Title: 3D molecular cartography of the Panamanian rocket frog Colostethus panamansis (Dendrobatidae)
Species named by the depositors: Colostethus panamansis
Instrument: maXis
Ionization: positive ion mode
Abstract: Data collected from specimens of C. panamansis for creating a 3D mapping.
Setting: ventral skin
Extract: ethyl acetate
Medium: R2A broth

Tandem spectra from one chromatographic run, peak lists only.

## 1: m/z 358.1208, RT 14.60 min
• 139.0733:10
• 165.0926:10
• 166.0952:10
• 168.0726:10
• 204.0206:8
• 211.0939:98
• 212.1022:100
• 229.9395:10
• 312.1126:9
• 358.1192:14

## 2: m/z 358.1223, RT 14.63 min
• 153.9966:7
• 157.1063:7
• 165.0861:8
• 166.0997:10
• 178.9962:9
• 210.0801:9
• 211.0948:100
• 212.1029:40
• 214.1118:7
• 358.1245:11

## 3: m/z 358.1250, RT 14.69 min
• 138.1100:7
• 148.1146:7
• 165.0875:29
• 166.0931:7
• 175.0621:7
• 211.0936:100
• 212.1022:90
• 213.1115:8
• 247.1457:7
• 294.0952:8

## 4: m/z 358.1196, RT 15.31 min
• 129.0974:7
• 152.0557:14
• 165.0876:24
• 209.0660:9
• 211.0947:80
• 212.1020:100
• 213.0986:7
• 227.0772:10
• 276.9952:7
• 358.1238:15

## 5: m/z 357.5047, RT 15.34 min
• 99.0644:8
• 110.0734:9
• 120.0840:9
• 136.0657:14
• 152.0606:8
• 165.0884:24
• 206.0303:10
• 211.0931:100
• 212.1019:70
• 213.1016:8

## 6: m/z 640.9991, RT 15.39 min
• 95.0265:35
• 244.1279:63
• 336.0273:39
• 358.1190:38
• 399.0387:39
• 516.0925:44
• 523.2217:32
• 560.2975:33
• 602.0246:100
• 603.0392:51

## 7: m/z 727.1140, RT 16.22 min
• 130.0525:4
• 152.0562:100
• 235.1135:5
• 267.1697:4
• 364.0703:39
• 373.1507:4
• 585.1455:4
• 620.1055:4
• 622.0276:10
• 645.0157:4

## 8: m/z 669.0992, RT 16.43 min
• 130.0482:12
• 136.0616:14
• 152.0563:100
• 176.9955:10
• 209.0880:8
• 331.1904:7
• 543.2411:8
• 602.0697:8
• 622.0321:88
• 623.0372:17

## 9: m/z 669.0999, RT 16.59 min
• 112.0495:9
• 148.0801:8
• 152.0556:100
• 153.0588:13
• 154.0459:11
• 176.9983:8
• 215.1529:8
• 347.0278:32
• 622.0248:96
• 623.0359:11

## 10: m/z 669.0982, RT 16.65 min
• 152.0570:66
• 153.0402:7
• 153.0609:11
• 197.1021:6
• 347.0235:32
• 490.7528:6
• 493.3832:6
• 540.0090:7
• 622.0276:100
• 623.0302:7

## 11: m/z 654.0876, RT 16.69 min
• 112.0486:24
• 136.0608:100
• 152.0593:13
• 176.9947:13
• 225.0909:8
• 307.0303:10
• 404.1053:10
• 420.0683:9
• 540.0463:14
• 622.0308:22

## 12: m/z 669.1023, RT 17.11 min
• 112.0516:24
• 152.0542:78
• 246.0579:10
• 420.0797:19
• 439.8662:8
• 540.0001:14
• 586.5223:8
• 620.3245:7
• 622.0285:100
• 623.0294:21
